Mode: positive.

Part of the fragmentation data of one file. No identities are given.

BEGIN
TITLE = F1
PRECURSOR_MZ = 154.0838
154.0856,25.3 146.9613,6.1 131.9866,34.0 128.9508,42.0 114.9717,50.9
109.9587,100.0 68.9426,5.8 55.9346,32.2
END

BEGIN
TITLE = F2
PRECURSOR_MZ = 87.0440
87.0439,100.0 70.9401,2.8 69.0698,29.7 59.0493,1.3 57.0703,0.9
END

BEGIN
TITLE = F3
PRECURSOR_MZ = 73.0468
73.0469,100.0 71.0293,3.1 70.1420,1.5 69.9350,1.5 62.9899,5.5
61.0107,21.1 58.0611,9.1 56.0580,47.8 55.0546,29.1
END

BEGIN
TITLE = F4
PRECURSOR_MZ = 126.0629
126.0632,19.4 116.9660,17.7 109.0701,5.0 108.0635,6.6 99.0742,100.0
98.0679,35.4 84.9596,11.2 80.9450,12.5
END

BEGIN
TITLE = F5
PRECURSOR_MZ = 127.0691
127.0689,33.4 116.9659,9.6 99.0742,100.0 80.9449,5.3 69.9950,12.8
69.9691,7.5
END

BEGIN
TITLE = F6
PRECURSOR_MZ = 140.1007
140.1004,71.2 122.0676,35.7 116.9722,34.1 116.9660,60.7 111.9691,5.9
98.9549,5.4 95.0794,29.2 94.0732,100.0 93.0670,41.6 80.9449,34.7
END

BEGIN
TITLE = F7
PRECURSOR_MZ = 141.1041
141.1045,54.9 131.9749,21.2 123.0713,28.7 122.0657,21.6 113.9637,100.0
96.0827,17.6 95.0764,55.5 94.0701,28.5 72.9372,14.1 56.9426,39.8
END

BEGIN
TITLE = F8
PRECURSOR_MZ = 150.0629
150.0627,22.1 139.9821,10.3 123.0737,10.4 122.0677,100.0 116.9659,18.9
106.0728,4.2 105.9628,17.8 94.0730,17.8 86.0599,4.1 80.9448,13.2
END

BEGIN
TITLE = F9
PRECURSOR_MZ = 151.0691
151.0689,21.4 123.0742,100.0 117.9659,3.6 107.9596,9.8 107.0855,3.7
107.0790,6.6 95.0855,3.3 95.0798,23.6 81.0699,3.3 70.0685,3.2
END

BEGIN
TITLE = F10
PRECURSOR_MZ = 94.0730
94.0729,100.0 68.0574,4.1 67.9036,0.6 67.0511,11.0 66.0447,1.2
53.9395,1.2 53.0715,0.7
END

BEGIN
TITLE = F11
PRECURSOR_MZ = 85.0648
85.0648,100.0 80.0814,1.3 67.0540,1.8 57.9349,3.6 56.9649,25.4
END

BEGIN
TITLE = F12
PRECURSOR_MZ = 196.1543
196.1543,81.2 194.1170,13.1 186.9348,3.5 183.9122,30.2 169.9333,73.0
139.0686,3.6 70.9073,5.3 69.9679,29.9 55.9348,100.0
END

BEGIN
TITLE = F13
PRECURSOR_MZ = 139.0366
134.8511,9.6 121.0282,89.9 116.9727,22.8 116.9653,100.0 115.9695,14.2
111.9682,16.3 98.9838,46.5 98.9556,13.4 80.9449,43.5 57.9351,11.6
END

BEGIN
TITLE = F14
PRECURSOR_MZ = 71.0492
71.0492,100.0 69.4079,7.1 55.9344,8.3 55.0545,28.1 51.2642,7.3
END

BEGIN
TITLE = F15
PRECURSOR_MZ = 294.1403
217.0571,13.6 213.9225,7.6 195.9122,12.0 195.1027,9.7 194.1176,100.0
174.0513,36.2 85.9611,7.2
END

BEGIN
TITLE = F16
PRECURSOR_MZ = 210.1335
196.0961,5.8 195.9111,4.2 195.1040,5.5 194.1173,81.0 167.9773,16.4
144.9612,100.0 116.9661,52.4 85.0426,3.8 77.0583,3.9 55.0548,4.8
END

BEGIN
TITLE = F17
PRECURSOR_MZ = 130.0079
125.0023,3.3 120.0235,22.1 97.0077,100.0 89.9398,3.0 88.9527,50.2
84.9598,14.4 78.9971,47.2 60.9866,7.6 60.9580,3.6
END

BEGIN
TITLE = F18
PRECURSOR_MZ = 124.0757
124.0757,100.0 109.0517,0.6 83.0491,0.6
END

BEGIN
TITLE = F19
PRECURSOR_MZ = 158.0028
135.9451,3.9 128.9505,6.8 125.0023,100.0 114.9713,8.0 106.9918,73.5
97.0075,25.9 90.9765,16.8 78.9969,23.9 63.0022,5.2 55.9346,9.7
END

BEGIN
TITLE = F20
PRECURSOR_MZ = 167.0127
157.0173,11.6 141.0222,12.7 139.0062,32.7 137.9604,7.7 115.9001,7.7
90.0266,8.7 84.9595,100.0 74.0827,8.1 56.9650,35.4
END

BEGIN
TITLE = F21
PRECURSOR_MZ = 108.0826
99.0740,74.0 98.0681,100.0 85.9698,16.3 80.0578,31.3
END

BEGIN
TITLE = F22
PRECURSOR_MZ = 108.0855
108.0863,100.0 101.9911,3.4 99.0740,8.9 98.0680,10.1 80.0575,2.7
67.9347,2.5
END

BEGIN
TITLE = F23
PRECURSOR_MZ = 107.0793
93.0572,100.0 81.2961,15.2 71.6729,18.3 67.0544,34.9
END

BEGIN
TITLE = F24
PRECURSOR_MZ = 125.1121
125.1121,100.0 116.9722,4.7 107.0793,16.2 106.0728,17.6 97.0949,4.1
84.9594,5.0 69.0219,41.2
END

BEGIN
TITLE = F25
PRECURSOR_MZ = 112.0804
84.0857,17.8 84.0526,11.8 83.0793,13.8 82.0729,39.9 81.0666,25.5
80.0605,5.0 72.9373,13.9 71.9294,100.0 70.9414,12.9 57.0025,5.9
END

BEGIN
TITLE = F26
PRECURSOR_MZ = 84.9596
84.9599,100.0 71.9521,2.1 70.0129,2.3 70.0079,2.9 56.9652,16.0
END

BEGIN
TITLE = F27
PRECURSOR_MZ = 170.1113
125.1122,100.0 124.1059,44.2 123.0995,4.7
END

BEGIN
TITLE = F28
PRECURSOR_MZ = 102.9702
97.7149,21.8 95.4191,27.2 91.3951,26.1 86.9129,25.1 84.9598,29.1
72.2193,33.5 71.6632,30.1 70.8701,100.0 67.7430,21.5 63.2801,21.9
END

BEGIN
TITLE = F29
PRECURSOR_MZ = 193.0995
193.0988,54.6 175.9162,100.0 149.9370,18.7 96.9941,17.6 96.9007,15.5
END

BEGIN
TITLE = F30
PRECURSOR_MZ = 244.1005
200.9903,9.1 195.1220,80.9 194.1176,100.0 181.0962,23.6 135.1233,8.0
130.0335,8.7 128.0532,77.9 117.0541,11.9 99.0435,9.1 81.0666,9.6
END

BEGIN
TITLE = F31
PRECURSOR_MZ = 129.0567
129.0570,100.0 112.0302,52.9 111.0461,17.1 86.0508,7.4 74.9985,3.1
END

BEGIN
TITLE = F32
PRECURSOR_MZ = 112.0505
71.6463,28.7 69.8390,36.5 69.8329,100.0
END

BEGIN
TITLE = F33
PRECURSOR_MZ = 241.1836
236.8777,6.0 198.7811,4.9 195.1227,100.0 194.1175,74.7 173.8889,4.9
END

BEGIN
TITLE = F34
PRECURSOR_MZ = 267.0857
267.0854,76.3 206.0229,3.6 195.1224,100.0 194.1171,49.4 157.9653,11.3
150.0350,33.1 135.1189,4.2 55.9346,8.1
END

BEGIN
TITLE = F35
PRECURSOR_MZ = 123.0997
123.0997,100.0 108.0760,0.6 95.0853,0.5 81.0698,2.9 79.0542,4.5
END

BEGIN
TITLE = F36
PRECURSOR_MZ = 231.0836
231.0832,100.0 194.1170,30.6 69.9406,3.2
END

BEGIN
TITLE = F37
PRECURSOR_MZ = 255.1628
195.0876,3.8 194.1171,100.0 98.9840,41.2
END

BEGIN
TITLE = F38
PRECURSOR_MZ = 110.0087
107.0012,55.4 106.0043,64.2 102.0222,53.9 101.0254,55.5 88.9905,86.9
87.9937,100.0 84.0117,40.6 83.0146,45.5 70.9800,64.4 69.9832,85.8
END

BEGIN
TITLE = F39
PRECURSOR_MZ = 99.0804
58.0656,37.5 57.9352,100.0
END

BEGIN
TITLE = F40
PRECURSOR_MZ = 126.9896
95.4002,15.6 84.9596,100.0 71.6775,19.3 56.7125,15.6 54.0234,19.8
END

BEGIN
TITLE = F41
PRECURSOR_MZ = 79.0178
74.6033,30.3 74.5219,81.5 71.6627,100.0 71.0471,73.2 68.8307,34.7
60.9867,54.2 59.9180,77.6 51.2002,34.7
END

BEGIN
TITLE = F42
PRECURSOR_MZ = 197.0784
194.1177,100.0 179.1181,8.7 151.1235,5.5 140.0463,3.0
END

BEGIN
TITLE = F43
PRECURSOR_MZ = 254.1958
195.0622,37.3 194.1174,100.0 98.9842,31.3
END

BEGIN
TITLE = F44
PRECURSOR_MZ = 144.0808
144.0809,100.0 117.9797,2.9 116.9720,9.7 103.0544,2.2 87.8829,1.0
53.9392,1.7
END

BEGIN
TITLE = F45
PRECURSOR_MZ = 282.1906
260.8213,6.3 195.1243,9.1 195.0871,73.9 194.1185,100.0 193.9900,8.7
168.9913,6.4
END

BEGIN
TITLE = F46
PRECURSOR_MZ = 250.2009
232.1339,4.7 196.1700,33.1 195.1033,3.1 194.1177,37.3 174.9924,3.6
98.9842,100.0
END

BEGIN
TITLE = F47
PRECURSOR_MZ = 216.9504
195.0638,6.2 170.9962,10.6 160.1751,4.8 158.9274,13.7 133.0741,5.2
113.1417,10.1 86.9635,13.3 84.9595,100.0 65.0307,4.8 58.0744,10.8
END

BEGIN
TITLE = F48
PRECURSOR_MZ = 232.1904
195.0868,79.3 194.1472,7.0 194.1169,100.0 106.0355,5.7 85.0284,18.9
69.9956,4.8
END

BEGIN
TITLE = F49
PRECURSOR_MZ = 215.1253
215.1252,100.0 195.0868,9.3 194.1172,13.3 181.1353,1.0 155.1059,1.2
69.0699,1.2
END

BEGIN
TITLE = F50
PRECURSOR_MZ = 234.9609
151.1920,32.9 136.9229,58.0 126.0479,27.9 123.9732,50.1 97.9347,29.3
84.9593,100.0 70.9997,28.9 57.0701,74.8
END

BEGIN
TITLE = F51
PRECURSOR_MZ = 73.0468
73.0469,100.0 71.0293,10.0 62.9900,6.3 61.0108,20.9 58.0609,1.5
58.0237,1.3 56.0579,9.4 55.0547,20.7
END

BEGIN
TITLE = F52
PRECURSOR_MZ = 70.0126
67.5099,34.7 58.5048,16.3 56.9650,100.0
END

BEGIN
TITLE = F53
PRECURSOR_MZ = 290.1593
195.1371,45.8 194.1183,100.0 141.0021,50.9 139.0055,53.1 81.0700,47.9
END

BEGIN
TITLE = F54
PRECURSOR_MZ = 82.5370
80.0344,11.3 71.0292,100.0 56.9652,18.4 55.0547,31.7
END

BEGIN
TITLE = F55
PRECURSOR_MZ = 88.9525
88.9528,100.0 75.9447,3.0 69.9654,4.7 69.9418,2.8 68.9524,14.5
60.9581,70.6
END

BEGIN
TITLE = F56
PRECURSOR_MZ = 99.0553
99.0553,35.4 58.0654,100.0 58.0290,4.7
END

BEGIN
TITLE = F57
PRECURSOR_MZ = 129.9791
111.9607,3.2 88.9525,14.1 84.0807,100.0 78.9968,3.1
END

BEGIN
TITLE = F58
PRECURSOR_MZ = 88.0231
70.0652,9.1 60.9581,100.0 59.9613,9.6
END

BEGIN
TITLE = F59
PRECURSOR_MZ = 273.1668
273.1666,100.0 194.1176,0.7 81.0698,0.7 70.9840,0.5
END

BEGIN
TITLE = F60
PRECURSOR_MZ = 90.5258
83.7139,12.1 82.3396,3.9 80.2788,11.1 79.5531,12.8 73.0720,3.9
71.2569,4.7 71.0963,6.2 69.5609,100.0 60.8162,12.4 55.9136,3.9
END

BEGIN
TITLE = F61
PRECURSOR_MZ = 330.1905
194.1175,4.1 176.9895,3.2 174.9918,5.5 98.9842,100.0 89.0586,3.2
END

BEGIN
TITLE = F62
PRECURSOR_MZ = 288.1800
194.1180,31.9 176.9576,39.4 174.9610,35.8 154.1301,20.0 141.0031,36.1
139.0054,100.0 129.0103,23.9 128.8461,20.0 116.9264,24.2 93.8654,16.4
END

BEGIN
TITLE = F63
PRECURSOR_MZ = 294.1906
195.1037,64.7 194.1176,79.6 148.0751,30.8 115.0753,83.6 108.1174,36.4
63.0366,32.1 59.0495,100.0
END

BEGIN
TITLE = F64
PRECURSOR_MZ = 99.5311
57.9350,100.0 56.9649,16.3
END

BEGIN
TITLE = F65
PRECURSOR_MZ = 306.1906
270.8731,34.7 262.2262,19.7 257.9638,23.2 242.9089,33.9 195.1369,29.4
195.1035,100.0 194.1173,66.1 183.0885,28.0 119.0690,22.5 56.9654,22.2
END

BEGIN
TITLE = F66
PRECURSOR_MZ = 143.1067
116.9712,100.0 116.9607,14.1 115.8645,22.1 99.9986,15.9 93.0371,34.2
86.0138,16.5 70.9138,27.7 70.0053,85.3 63.9111,15.2 55.9347,40.3
END

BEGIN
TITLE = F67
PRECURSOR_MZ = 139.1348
102.7204,18.2 80.9478,38.3 76.1026,31.7 74.1658,17.7 69.9854,100.0
69.7141,18.0 57.5186,17.7 51.7939,18.7 50.6036,15.9
END

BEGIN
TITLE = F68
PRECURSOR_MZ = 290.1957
277.8873,14.9 227.1628,17.6 195.1028,18.2 194.1176,100.0 151.0743,15.9
141.0028,24.0 61.9300,17.7 50.9983,16.4
END

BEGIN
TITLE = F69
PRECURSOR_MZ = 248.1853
235.1714,6.7 210.9472,12.4 196.0924,12.4 195.1033,34.4 195.0724,11.1
194.1177,55.7 106.0659,6.7 91.8836,7.3 69.9593,50.8 69.0014,100.0
END

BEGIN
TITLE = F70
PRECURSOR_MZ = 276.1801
252.8727,31.6 226.8932,94.0 208.8830,43.3 195.1030,52.1 194.1178,100.0
163.9880,14.6 159.9259,15.5 70.8797,34.1 60.9102,18.5 55.0627,15.7
END

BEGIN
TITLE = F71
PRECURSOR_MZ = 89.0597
89.0598,13.4 87.0041,100.0 77.9989,6.4 74.9978,11.9 72.9372,23.1
72.0444,10.5 71.0686,14.4 68.9518,5.3
END

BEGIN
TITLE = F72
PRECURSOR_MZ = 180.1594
140.9393,48.6 137.9868,100.0 114.9706,84.8
END

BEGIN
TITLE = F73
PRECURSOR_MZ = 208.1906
195.2306,17.9 195.1035,35.3 194.1163,40.5 194.0790,26.5 162.0874,32.2
102.1163,20.7 88.9107,20.6 77.0719,12.7 71.9679,11.9 70.8814,100.0
END

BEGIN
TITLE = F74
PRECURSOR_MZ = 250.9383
220.0815,7.7 104.1384,7.5 98.9839,7.8 87.1159,7.2 69.0147,100.0
END

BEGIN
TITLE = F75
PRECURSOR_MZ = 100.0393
98.3697,36.2 93.9575,36.3 90.4263,32.3 83.2380,33.6 79.8740,37.1
71.6607,100.0 54.2199,35.8
END

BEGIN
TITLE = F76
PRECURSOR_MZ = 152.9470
111.0438,16.7 103.6542,16.4 76.1027,32.4 71.6780,52.6 69.8158,100.0
68.1955,18.2 61.4531,16.8 58.7763,16.6 55.5059,49.7 50.9064,15.7
END

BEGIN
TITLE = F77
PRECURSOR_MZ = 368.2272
342.0164,11.5 195.1372,12.1 195.1033,43.3 194.1176,100.0 113.0594,16.4
65.0983,13.7 59.0599,11.6 55.9479,17.5
END

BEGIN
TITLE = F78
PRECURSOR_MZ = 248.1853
230.1548,6.0 195.1378,6.7 195.1033,25.1 194.1180,26.2 192.2080,5.4
160.9569,7.4 148.9729,5.0 70.0990,5.2 68.9680,100.0
END

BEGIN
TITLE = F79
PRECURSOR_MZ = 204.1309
85.0284,100.0
END

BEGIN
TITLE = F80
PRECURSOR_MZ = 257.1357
257.1355,100.0 242.2198,1.7 213.0051,2.1 195.1501,2.0 195.1026,2.5
194.1169,7.2 88.8734,2.0
END

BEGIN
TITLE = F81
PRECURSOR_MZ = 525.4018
472.6515,6.8 386.0345,8.4 263.2038,100.0 204.1307,15.4 194.1171,10.3
85.0283,17.7
END

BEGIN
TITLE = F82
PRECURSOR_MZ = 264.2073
223.9704,100.0 206.1360,4.2 195.9756,5.6 187.0633,3.4 169.0522,5.5
145.0522,8.4 143.0729,26.2 117.0572,42.6 85.0284,59.2 60.0810,4.9
END

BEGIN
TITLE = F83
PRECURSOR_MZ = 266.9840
266.9839,30.2 225.9681,100.0 224.9736,43.8 223.9707,8.6 197.9730,5.9
187.0623,4.6 169.0521,7.9 145.0520,16.4 143.0729,43.2 117.0572,73.4
END

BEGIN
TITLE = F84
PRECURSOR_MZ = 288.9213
220.9342,29.9 90.9766,100.0
END

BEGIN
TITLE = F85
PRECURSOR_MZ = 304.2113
280.8687,19.7 226.8937,100.0 208.8834,62.1 195.1378,9.9 195.1026,5.7
194.1177,25.6 180.8885,11.1 107.0488,7.8 95.0489,3.3
END

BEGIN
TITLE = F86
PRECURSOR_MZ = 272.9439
204.9564,9.5 195.0992,3.8 90.9765,100.0 69.9475,7.0
END

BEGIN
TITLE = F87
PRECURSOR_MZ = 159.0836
153.9562,29.3 146.9615,24.5 135.9455,61.0 128.9508,68.4 114.9716,90.3
93.0367,21.8 90.9479,21.5 75.0262,27.3 72.9372,29.1 55.9348,100.0
END

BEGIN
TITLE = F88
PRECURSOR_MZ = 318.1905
299.1971,6.0 278.8677,6.7 196.0918,19.3 195.1385,73.0 195.1035,32.8
194.1180,100.0 69.9569,31.2 61.9793,6.4 59.0170,6.2 54.9441,6.6
END

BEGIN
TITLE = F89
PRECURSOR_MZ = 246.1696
225.8843,12.8 195.1372,13.9 195.1038,22.1 195.0860,100.0 194.1178,80.6
70.9137,4.6
END

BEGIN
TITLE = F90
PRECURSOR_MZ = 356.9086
195.0868,32.5 194.1164,7.8 194.0325,13.6 183.0989,28.9 180.9036,23.8
138.9063,9.9 120.0028,8.2 82.9448,30.8 80.9477,100.0 69.9970,34.7
END

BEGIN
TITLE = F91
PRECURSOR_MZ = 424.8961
288.9204,31.5 228.9560,14.5 220.9335,40.6 195.0990,14.9 195.0637,9.3
194.0319,10.4 191.0756,13.0 112.8954,14.5 90.9765,100.0 82.9447,30.0
END

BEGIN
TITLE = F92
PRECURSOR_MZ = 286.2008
220.9907,22.3 195.1375,15.8 195.1039,9.9 194.1175,31.2 174.9618,58.4
139.0058,100.0 129.0100,17.8 105.0339,24.4
END

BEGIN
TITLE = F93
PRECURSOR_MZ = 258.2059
196.0905,7.7 195.1745,7.6 195.1379,16.1 195.1038,14.1 194.1170,68.8
191.0177,22.6 74.1007,8.0 71.0496,8.2 69.0948,100.0 62.9346,8.4
END

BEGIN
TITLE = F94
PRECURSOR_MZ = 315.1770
315.1773,100.0 268.3099,0.9 252.0741,0.9 248.8380,0.8 194.1174,5.3
183.9445,0.9 111.8823,0.9 76.0073,0.9
END

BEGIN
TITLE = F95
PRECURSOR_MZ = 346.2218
327.1532,7.9 276.7318,7.1 217.0379,100.0 196.0889,7.5 195.1378,42.3
195.0712,11.5 194.1177,55.9 139.9186,7.3 94.1274,7.7 77.8841,7.7
END

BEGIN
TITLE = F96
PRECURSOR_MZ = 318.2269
210.9025,4.7 196.1711,4.7 196.0899,22.5 195.1377,68.2 195.1039,24.1
194.1176,100.0 97.0650,5.0 93.9264,4.5 75.8824,4.4 70.8944,4.9
END

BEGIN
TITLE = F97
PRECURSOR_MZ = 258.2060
195.1209,18.1 194.1176,56.2 135.1162,13.4 97.2024,15.2 70.2307,54.8
69.2779,100.0 67.1692,12.0 67.1244,11.7 63.4422,10.2 58.4436,11.0
END

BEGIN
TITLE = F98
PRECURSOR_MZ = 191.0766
183.5666,21.6 147.0027,24.4 133.6750,18.2 104.5934,17.9 93.6971,20.4
70.0731,20.5 69.8376,35.5 63.3223,19.6 62.9818,100.0
END

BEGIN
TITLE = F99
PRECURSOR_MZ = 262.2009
245.1535,84.4 226.8938,36.1 217.1584,100.0 203.1423,21.6 195.1381,17.1
194.1182,31.6 180.8873,14.3 161.1327,49.5 147.0809,96.7 70.0250,21.5
END

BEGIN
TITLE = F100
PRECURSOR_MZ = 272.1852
272.1859,16.2 237.9853,13.5 196.0907,13.9 195.1376,46.5 194.1165,100.0
END

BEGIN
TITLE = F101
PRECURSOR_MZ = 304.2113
280.8669,38.6 226.8932,100.0 208.8828,60.7 196.0914,3.2 195.1373,10.0
194.1542,5.7 194.1176,26.3 190.8728,3.4 180.8875,20.0
END

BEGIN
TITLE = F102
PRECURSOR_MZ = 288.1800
211.1567,7.5 195.1382,23.0 195.1040,9.5 194.1173,100.0 176.9585,20.9
174.9606,19.4 141.0029,28.0 139.0058,73.9 113.1120,8.0 69.9593,35.6
END

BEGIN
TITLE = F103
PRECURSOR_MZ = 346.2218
196.0908,14.8 195.1736,6.1 195.1381,91.5 194.1172,100.0 113.8426,6.8
92.8940,6.3 84.0328,6.0 69.9604,27.1 68.9821,92.2 64.8987,6.1
END

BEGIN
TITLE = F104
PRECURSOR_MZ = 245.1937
196.0908,17.9 195.1382,100.0 194.1171,32.2 167.9434,14.1 154.8936,12.8
147.0803,12.8 119.9297,12.7
END

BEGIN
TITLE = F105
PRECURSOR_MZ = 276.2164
252.8727,6.2 226.8943,8.3 196.1702,9.7 196.0910,6.2 195.1380,34.6
195.1032,13.2 194.1170,100.0 152.8462,7.9 125.0155,9.4 71.0935,29.6
END

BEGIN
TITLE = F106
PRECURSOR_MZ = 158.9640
90.9766,100.0 69.1944,18.0
END

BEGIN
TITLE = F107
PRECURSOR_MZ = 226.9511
195.8918,3.7 169.9855,7.6 110.0710,17.0 90.9766,26.7 87.1209,100.0
80.0847,9.5 69.9991,43.3
END

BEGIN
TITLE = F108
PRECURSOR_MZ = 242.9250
195.0866,35.4 194.0321,16.5 148.8124,92.5 133.9209,97.4 101.8933,6.7
63.9909,100.0 50.9720,8.4
END

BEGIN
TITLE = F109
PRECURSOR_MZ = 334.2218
231.0495,100.0 230.0464,93.9 195.1041,3.8 194.1180,15.0 113.0598,3.4
93.0367,3.9 75.0262,10.1
END

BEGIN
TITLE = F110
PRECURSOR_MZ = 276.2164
252.8726,25.0 226.8931,32.1 208.8832,10.4 196.0903,14.1 195.1376,57.8
195.1036,20.2 194.1174,100.0 180.8879,7.1 119.0493,8.5 69.0542,34.1
END

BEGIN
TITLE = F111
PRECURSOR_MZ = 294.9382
118.0819,96.9 90.9762,100.0 78.9520,93.0 53.0659,89.2
END

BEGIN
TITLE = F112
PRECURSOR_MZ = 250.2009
194.1175,15.4 174.9921,4.7 109.1012,5.6 98.9842,100.0
END

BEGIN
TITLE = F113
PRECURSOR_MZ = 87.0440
87.0441,100.0 85.0348,0.6 85.0069,1.5 71.0496,0.7 70.0652,11.4
END

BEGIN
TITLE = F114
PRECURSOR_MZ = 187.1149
181.9509,61.6 163.9406,62.2 135.9455,30.1 128.9506,38.1 118.9427,38.9
114.9717,49.5 105.9350,31.2 90.9479,35.9 75.0263,26.5 55.9348,100.0
END

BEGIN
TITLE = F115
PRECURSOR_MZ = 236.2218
215.1051,8.0 213.9230,61.7 203.9379,8.3 196.0914,16.1 195.9104,8.6
195.1378,100.0 194.1174,49.9 180.1092,11.1 163.8120,8.4 67.9634,8.7
END
